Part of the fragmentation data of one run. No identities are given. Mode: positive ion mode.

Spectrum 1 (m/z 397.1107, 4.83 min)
>30%: m/z 235.060
5-30%: m/z 151.040,190.064,191.067,193.048,236.062
<5%: m/z 120.009,124.885,132.054,189.054,205.118,217.050,237.064,395.143

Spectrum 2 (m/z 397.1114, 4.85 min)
>30%: m/z 235.060
5-30%: m/z 151.038,190.065,191.069,236.062
<5%: m/z 79.054,95.048,121.065,152.043,193.051,235.101,237.059,395.127

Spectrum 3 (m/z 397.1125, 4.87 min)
>30%: m/z 235.059
5-30%: m/z 151.038,193.047,217.048,236.063
<5%: m/z 112.017,115.054,125.058,149.059,161.058,190.062,191.071,235.108,237.063

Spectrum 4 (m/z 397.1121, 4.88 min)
>30%: m/z 235.060
5-30%: m/z 151.039,190.062,191.068,193.046,217.050,236.063
<5%: m/z 121.062,123.046,163.076,174.086,175.034,192.078,382.746

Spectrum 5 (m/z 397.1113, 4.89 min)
>30%: m/z 235.060
5-30%: m/z 151.038,191.070,217.053,236.065
<5%: m/z 85.026,94.895,107.087,111.004,145.045,147.042,190.061,218.056,380.382

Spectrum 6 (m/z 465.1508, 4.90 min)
>30%: m/z 151.039,303.084
5-30%: m/z 123.043,139.041,139.063,147.044,163.069,165.051,182.049,189.053,297.062,303.118,304.089,330.022

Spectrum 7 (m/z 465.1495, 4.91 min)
>30%: m/z 151.038,303.088
5-30%: m/z 119.050,123.043,139.037,147.042,163.038,163.072,165.057,175.077,181.049,303.051,304.092
<5%: m/z 171.044

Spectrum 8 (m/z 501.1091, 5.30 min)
>30%: m/z 123.044,153.018
5-30%: m/z 69.036,124.047,127.038,136.045,151.039,163.040,177.090,185.042,247.067,269.047,271.060,395.077

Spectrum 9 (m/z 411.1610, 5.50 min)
>30%: m/z 411.163
5-30%: m/z 70.066,151.036,189.053,207.058,259.066,260.067,293.159,339.338,342.132,358.258,409.176
<5%: m/z 407.039

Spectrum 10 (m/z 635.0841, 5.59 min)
>30%: m/z 343.997,345.005,483.039
5-30%: m/z 210.970,317.014,318.015,346.005,357.006,361.003,376.015,482.023,497.062,498.053,509.055

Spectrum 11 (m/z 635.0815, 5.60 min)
>30%: m/z 343.998,345.005,483.037,497.049
5-30%: m/z 194.972,314.999,317.012,346.007,363.008,375.020,464.032,482.035,500.037,635.089

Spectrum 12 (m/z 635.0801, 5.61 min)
>30%: m/z 326.994,343.999,345.003,483.037,484.047
5-30%: m/z 176.965,208.954,301.985,314.992,317.009,346.013,363.008,482.025,500.048

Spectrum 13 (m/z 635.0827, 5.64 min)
>30%: m/z 343.999,345.004
5-30%: m/z 139.036,206.972,224.982,301.985,314.991,317.015,326.996,329.006,346.013,349.008,482.031,483.034

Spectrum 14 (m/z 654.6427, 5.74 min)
>30%: m/z 123.044,139.037,153.017,247.059,289.071
5-30%: m/z 124.048,127.041,163.036,203.037,271.058,291.092,311.059,393.066,409.098

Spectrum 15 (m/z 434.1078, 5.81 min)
>30%: m/z 123.044
5-30%: m/z 69.004,72.083,105.034,124.046,127.029,135.045,153.028,159.039,173.041,209.031,218.039,275.062,295.064

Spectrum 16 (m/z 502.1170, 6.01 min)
>30%: m/z 123.044,127.037,135.047,139.038,153.017,163.039,177.093,247.060
5-30%: m/z 208.022,266.044,283.063,297.034,301.068,332.052

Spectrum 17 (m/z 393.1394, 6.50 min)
>30%: m/z 259.082,393.142
5-30%: m/z 69.033,73.059,99.043,105.033,121.100,133.065,141.946,154.023,177.019,188.082,189.089,214.059

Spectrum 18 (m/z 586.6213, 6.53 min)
>30%: m/z 123.044,153.018
5-30%: m/z 125.022,127.037,147.046,152.922,163.039,179.037,247.060,257.046,282.059,289.070,331.058,434.089

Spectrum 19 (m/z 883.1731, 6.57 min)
>30%: m/z 153.018,271.059
5-30%: m/z 123.044,151.038,247.062,259.059,273.071,283.058,287.057,299.054,409.092,410.092,441.077,563.111

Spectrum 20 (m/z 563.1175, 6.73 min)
>30%: m/z 259.060,271.061
5-30%: m/z 55.022,123.044,139.036,147.043,153.020,163.038,213.051,231.066,260.063,287.063,393.093,563.112

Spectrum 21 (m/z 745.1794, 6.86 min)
>30%: m/z 123.044,127.038,167.034,275.054,289.069,409.094
5-30%: m/z 139.038,151.038,163.036,229.048,247.060,287.054,301.075,457.110

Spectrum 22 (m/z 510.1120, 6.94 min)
>30%: m/z 123.042,153.017
5-30%: m/z 135.045,137.058,139.040,147.044,149.021,154.022,163.038,165.051,187.038,264.057,271.056,349.077

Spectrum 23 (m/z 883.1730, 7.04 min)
>30%: m/z 153.019
5-30%: m/z 123.043,127.037,151.039,154.023,247.058,259.061,271.059,287.055,288.057,409.091,419.081,563.118,573.101

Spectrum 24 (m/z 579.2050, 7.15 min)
>30%: m/z 167.070,181.051,579.208
5-30%: m/z 127.036,151.040,163.038,168.070,205.088,206.098,234.876,243.063,245.050,247.059,427.105

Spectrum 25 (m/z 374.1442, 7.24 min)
>30%: m/z 149.023,195.064
5-30%: m/z 85.031,121.031,133.066,133.086,148.880,150.025,167.038,177.061,178.060,180.082,268.066,322.249

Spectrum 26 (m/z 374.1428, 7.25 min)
>30%: m/z 149.024
5-30%: m/z 78.049,97.029,121.029,135.081,149.972,150.029,151.028,177.052,177.076,195.063,211.166,219.131,345.131

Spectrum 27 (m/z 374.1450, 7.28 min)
>30%: m/z 149.022,195.064
5-30%: m/z 50.067,61.934,83.056,91.043,97.030,136.119,150.026,153.054,177.053
<5%: m/z 196.073,210.157,317.082

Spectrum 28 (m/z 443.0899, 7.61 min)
>30%: m/z 139.040,153.018
5-30%: m/z 109.031,123.044,125.024,151.037,154.021,179.035,181.039,231.067,271.061,272.059,273.068
<5%: m/z 187.037

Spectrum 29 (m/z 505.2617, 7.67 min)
>30%: m/z 343.095
5-30%: m/z 91.082,137.096,175.151,193.158,195.074,211.170,212.169,251.069,279.091,301.080,343.054,344.099,345.107

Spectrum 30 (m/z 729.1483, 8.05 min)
>30%: m/z 127.038,153.017,163.038
5-30%: m/z 139.038,154.020,161.059,247.060,271.059,272.055,287.051,289.069,311.049,409.092,419.077

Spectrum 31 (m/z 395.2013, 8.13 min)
>30%: m/z 395.202
5-30%: m/z 83.954,84.049,84.116,95.084,135.025,139.112,153.056,195.039,203.080,203.105,205.025,283.935,342.143

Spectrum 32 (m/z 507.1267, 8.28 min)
>30%: m/z 317.077,345.078
5-30%: m/z 123.050,135.044,136.038,182.094,185.052,191.099,281.101,287.048,323.094,346.085,347.068,507.125

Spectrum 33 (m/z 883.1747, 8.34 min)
>30%: m/z 153.018,247.059,271.060,441.082
5-30%: m/z 123.043,154.022,163.040,287.049,289.073,295.063,393.098,409.095,421.094,442.089

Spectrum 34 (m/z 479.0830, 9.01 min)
>30%: m/z 151.077,303.049
5-30%: m/z 71.011,73.031,85.029,95.049,113.037,139.038,139.060,153.018,189.057,229.051,266.061,337.072

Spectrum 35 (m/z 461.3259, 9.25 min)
>30%: m/z 151.075
5-30%: m/z 137.129,139.039,164.148,191.106,199.112,203.072,205.125,209.954,264.003,287.055,305.255,311.254,407.296

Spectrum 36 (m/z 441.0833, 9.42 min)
>30%: m/z 153.019
5-30%: m/z 126.031,131.947,135.044,139.038,151.074,154.021,162.943,179.032,209.187,253.049,271.058,272.127,350.035

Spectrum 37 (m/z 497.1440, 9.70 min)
>30%: m/z 139.039
5-30%: m/z 123.042,139.069,140.044,175.041,207.063,212.983,267.096,270.091,273.075,349.039
<5%: m/z 333.209,479.142,497.137

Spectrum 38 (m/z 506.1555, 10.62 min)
>30%: m/z 343.095,344.103
5-30%: m/z 87.043,136.040,301.084,345.108
<5%: m/z 167.067,181.051,203.070,225.075,249.081,299.110,302.085,358.110

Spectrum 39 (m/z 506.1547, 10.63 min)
>30%: m/z 344.104
5-30%: m/z 75.941,123.045,160.052,167.069,217.052,301.089,326.095,328.061,342.085,343.099,345.111,346.118,394.652

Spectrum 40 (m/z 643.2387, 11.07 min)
>30%: m/z 167.070,173.058,181.049,417.154
5-30%: m/z 139.038,149.061,153.053,175.082,189.056,191.070,234.085,388.153,418.159,643.246

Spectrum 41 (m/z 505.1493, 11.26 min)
>30%: m/z 343.100
5-30%: m/z 69.035,247.076,344.101,345.099,345.141
<5%: m/z 55.018,97.027,177.043,217.089,265.982,309.726,325.107,345.075

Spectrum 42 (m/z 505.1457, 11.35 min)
>30%: m/z 343.097,345.074
5-30%: m/z 91.054,109.105,150.969,177.057,220.816,243.100,315.093,317.071,337.201,344.096,398.075,455.148

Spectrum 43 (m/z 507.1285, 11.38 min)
>30%: m/z 317.078,345.076
5-30%: m/z 131.047,149.023,263.108,274.186,343.092,344.098,346.081,353.059,394.240,447.115,505.142,507.133

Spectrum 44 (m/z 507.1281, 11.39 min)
>30%: m/z 345.076
5-30%: m/z 69.035,91.024,122.104,147.083,195.067,269.819,303.047,317.080,341.195,343.095,345.114,346.078,507.131

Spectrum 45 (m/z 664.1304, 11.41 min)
>30%: m/z 488.098
5-30%: m/z 111.045,159.030,175.069,197.076,200.068,281.019,336.088,431.147,489.106,490.112,495.108,503.333,530.237

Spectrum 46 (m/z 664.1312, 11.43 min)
>30%: m/z 488.098
5-30%: m/z 101.025,193.087,273.040,489.103,502.329,664.132
<5%: m/z 45.038,147.048,153.022,213.075,262.000,442.087,490.103

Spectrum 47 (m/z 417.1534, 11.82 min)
>30%: m/z 167.069,181.048
5-30%: m/z 107.053,109.063,123.045,131.047,133.065,140.044,148.954,155.059,163.077,191.071,192.073,233.080

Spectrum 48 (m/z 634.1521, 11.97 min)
>30%: m/z 488.099
5-30%: m/z 107.060,268.063,274.038,288.045,307.064,309.088,335.053,362.083,373.091,428.062,489.098,490.681,614.454

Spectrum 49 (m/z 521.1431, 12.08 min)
>30%: m/z 317.080,318.080,359.091
5-30%: m/z 67.052,133.103,145.048,181.052,205.081,257.293,316.075,319.094,331.095,360.093,361.241

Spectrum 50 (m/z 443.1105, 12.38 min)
>30%: m/z 291.066
5-30%: m/z 119.048,123.045,147.042,153.018,235.074,263.069,279.065,292.070,443.112
<5%: m/z 55.056,177.117,251.073,293.082

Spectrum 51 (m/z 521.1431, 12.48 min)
>30%: m/z 317.078,359.092
5-30%: m/z 69.032,109.028,153.093,155.104,316.075,318.083,319.089,338.656,358.070,359.166,360.094,521.141

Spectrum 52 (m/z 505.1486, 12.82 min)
>30%: m/z 343.099,344.103
5-30%: m/z 85.026,133.086,151.047,163.038,187.147,189.053,193.120,208.066,258.797,315.099,343.141,359.094

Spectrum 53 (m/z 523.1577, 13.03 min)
>30%: m/z 360.101,361.107
5-30%: m/z 219.085,229.180,266.089,315.099,316.115,317.080,346.076,347.086,359.093,362.101,363.111,521.277

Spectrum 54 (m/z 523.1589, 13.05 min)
>30%: m/z 360.101,361.107
5-30%: m/z 285.046,315.100,315.210,333.105,333.995,334.115,346.081,347.082,359.090,360.222,362.110,521.265

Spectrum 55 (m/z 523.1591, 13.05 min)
>30%: m/z 360.098,361.107,362.110
5-30%: m/z 124.046,185.059,315.098,316.109,333.109,334.112,343.100,344.101,346.083,359.093,359.220

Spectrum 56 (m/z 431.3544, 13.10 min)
>30%: m/z 151.076
5-30%: m/z 83.012,83.082,95.084,123.080,146.995,152.079,173.085,177.090,191.106,205.126,286.120,313.132,328.078

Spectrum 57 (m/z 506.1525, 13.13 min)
>30%: m/z 343.095,344.100
5-30%: m/z 78.045,167.107,203.076,269.103,303.048,315.102,325.080,329.082,345.099
<5%: m/z 441.092

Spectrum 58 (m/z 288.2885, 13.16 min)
>30%: m/z 288.291
5-30%: m/z 57.071,89.050,89.082,93.068,105.070,124.054,131.050,135.048,197.055,205.046,231.281,269.227,270.281

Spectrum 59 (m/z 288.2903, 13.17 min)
>30%: m/z 288.289
5-30%: m/z 57.071,70.065,88.076,100.046,106.087,109.098,121.026,135.047,151.042,199.048,229.050,270.201,270.279

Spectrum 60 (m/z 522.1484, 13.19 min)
>30%: m/z 360.102
5-30%: m/z 131.050,204.041,206.106,315.099,316.107,333.122,343.099,344.099,346.086,359.090,361.104,371.090,487.363

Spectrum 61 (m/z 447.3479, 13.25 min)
>30%: m/z 151.076
5-30%: m/z 95.083,109.103,116.077,125.060,130.053,152.080,177.090,191.110,198.138,205.129,401.339,429.343,447.349

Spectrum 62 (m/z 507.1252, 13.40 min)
>30%: m/z 317.081,345.074
5-30%: m/z 136.063,199.130,218.075,307.727,316.106,318.086,343.100,343.908,344.104,346.079,346.139,507.122

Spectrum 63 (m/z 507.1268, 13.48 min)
>30%: m/z 317.080,345.075
5-30%: m/z 346.078,347.082
<5%: m/z 69.032,180.102,223.909,283.154,316.100,343.099,344.102,447.195,490.217,507.129

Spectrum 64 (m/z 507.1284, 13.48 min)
>30%: m/z 317.078,345.076
5-30%: m/z 315.097,318.086,319.087,344.097,345.113,346.081
<5%: m/z 95.021,115.075,330.993,343.087,344.861,507.130

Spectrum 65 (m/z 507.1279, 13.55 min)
>30%: m/z 345.075
5-30%: m/z 317.078,318.085,346.080
<5%: m/z 132.056,268.010,343.096,344.107,347.081,418.145,507.125

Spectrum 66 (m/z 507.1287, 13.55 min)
>30%: m/z 317.084,345.077
5-30%: m/z 318.084,344.104,346.076
<5%: m/z 160.080,193.128,241.954,242.074,319.088,343.096,398.062,443.001,507.131

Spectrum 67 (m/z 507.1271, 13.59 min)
>30%: m/z 317.080,345.076
5-30%: m/z 318.088,343.099,346.081
<5%: m/z 113.059,344.105,345.152,347.083

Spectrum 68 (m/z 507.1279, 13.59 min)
>30%: m/z 317.081,345.075
5-30%: m/z 318.085,344.104,346.080
<5%: m/z 286.871,318.039,319.084,320.083,343.097,345.121,347.086,507.129

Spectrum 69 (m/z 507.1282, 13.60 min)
>30%: m/z 345.076
5-30%: m/z 317.082,346.079
<5%: m/z 318.089,319.085,343.100,344.099,344.879,347.085,507.123

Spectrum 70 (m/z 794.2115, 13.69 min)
>30%: m/z 342.088,343.091,479.116,480.121,481.124,632.167
5-30%: m/z 151.038,330.084,461.094,613.148,613.189,631.156,633.173,794.220

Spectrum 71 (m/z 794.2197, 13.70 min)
>30%: m/z 342.088
5-30%: m/z 109.030,330.087,331.092,341.084,343.092,479.110,480.121,481.130,631.156,632.160,633.174,794.229
<5%: m/z 303.088

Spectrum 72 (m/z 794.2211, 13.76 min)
>30%: m/z 342.087,343.094,479.111
5-30%: m/z 330.091,331.092,393.108,480.123,481.117,481.141,613.146,631.168,632.169,633.174,794.231

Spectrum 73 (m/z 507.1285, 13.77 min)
>30%: m/z 317.081,345.076
5-30%: m/z 318.083,346.081
<5%: m/z 319.086,343.097,347.085,507.127

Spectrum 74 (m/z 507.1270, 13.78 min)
>30%: m/z 317.081,345.076
5-30%: m/z 346.079
<5%: m/z 318.084,343.094,344.103,347.083,507.126

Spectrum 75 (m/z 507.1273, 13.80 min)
>30%: m/z 317.081,345.075
5-30%: m/z 318.084,346.079
<5%: m/z 347.081,507.131

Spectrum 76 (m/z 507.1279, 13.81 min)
>30%: m/z 317.080,345.075
5-30%: m/z 346.079
<5%: m/z 318.085,347.083,507.131

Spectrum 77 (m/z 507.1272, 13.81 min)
>30%: m/z 317.081,345.075
5-30%: m/z 318.085,346.079
<5%: m/z 347.081,507.126

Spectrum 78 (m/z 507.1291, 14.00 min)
>30%: m/z 317.079,344.106,345.074
5-30%: m/z 85.027,97.033,123.081,133.088,343.096,345.030,345.136,346.080,346.111,347.089,350.901

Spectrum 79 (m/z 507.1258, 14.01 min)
>30%: m/z 317.081,344.106,345.074,345.124,346.077
5-30%: m/z 123.042,133.974,249.884,279.039,322.987,329.082,343.093,345.005,505.270

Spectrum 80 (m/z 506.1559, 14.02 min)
>30%: m/z 317.083,344.103,345.075
5-30%: m/z 109.063,256.851,318.085,329.077,330.094,334.047,343.103,345.110,346.075,398.077
<5%: m/z 197.123

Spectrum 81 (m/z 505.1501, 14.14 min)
>30%: m/z 343.096,344.104,345.078
5-30%: m/z 153.018,174.129,204.148,251.199,286.785,301.082,317.082,323.247,342.083,345.110
<5%: m/z 202.059

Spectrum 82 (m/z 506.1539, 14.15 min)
>30%: m/z 343.097,344.104,345.075
5-30%: m/z 135.055,311.063,317.083,317.108,318.083,336.829,344.055,345.109,346.095,428.100,430.068

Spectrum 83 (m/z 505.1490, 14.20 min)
>30%: m/z 343.095,344.104
5-30%: m/z 121.027,288.851,315.108,343.241,345.075,345.112
<5%: m/z 244.988,263.059,317.079,343.048,343.172

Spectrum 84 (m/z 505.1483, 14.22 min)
>30%: m/z 343.094,344.104
5-30%: m/z 301.077,317.085,345.077
<5%: m/z 85.026,145.044,311.071,315.103,330.082,342.091,344.861,345.132,371.097

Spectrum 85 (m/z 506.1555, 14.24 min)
>30%: m/z 343.097,344.104,345.106
5-30%: m/z 163.075,315.102,317.080,329.077,343.144,344.136,346.081,346.111
<5%: m/z 125.058,214.189,316.101

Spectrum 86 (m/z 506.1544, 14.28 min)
>30%: m/z 343.095,344.104
5-30%: m/z 345.106,346.109
<5%: m/z 70.038,85.028,173.083,299.111,313.174,315.097,328.119,329.082,344.162,345.075

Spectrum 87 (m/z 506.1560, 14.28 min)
>30%: m/z 343.098,344.104
5-30%: m/z 345.108
<5%: m/z 297.098,301.083,315.098,317.080,344.013,346.077,346.103

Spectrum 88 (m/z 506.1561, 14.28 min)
>30%: m/z 343.096,344.103
5-30%: m/z 345.108
<5%: m/z 81.034,109.102,301.086,315.101,316.105,316.684,329.079,330.085,346.114

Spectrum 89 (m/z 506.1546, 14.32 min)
>30%: m/z 343.096,344.103
5-30%: m/z 345.107
<5%: m/z 301.085,330.084,346.113

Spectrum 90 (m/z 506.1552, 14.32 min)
>30%: m/z 343.096,344.104
5-30%: m/z 345.109
<5%: m/z 301.087,315.103,329.080,330.088,346.118

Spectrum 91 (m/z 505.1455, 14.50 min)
>30%: m/z 343.097,344.104
5-30%: m/z 61.028,237.053,265.049,309.039,316.723,321.043,322.049,326.092,345.066,345.107,351.062,353.057

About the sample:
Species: Nepenthes x ventrata
MS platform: Bruker Daltonics maXis series
Treatment: untreated (no prey)
Extract: polar (methanol buffer)
Material: leaf blade
Method: concentrated injection, positive mode
Time: 72 h
Dataset: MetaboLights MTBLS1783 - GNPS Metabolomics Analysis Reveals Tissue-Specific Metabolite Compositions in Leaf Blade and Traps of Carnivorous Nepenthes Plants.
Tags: GNPS Metabolomics MetaboLights
Repository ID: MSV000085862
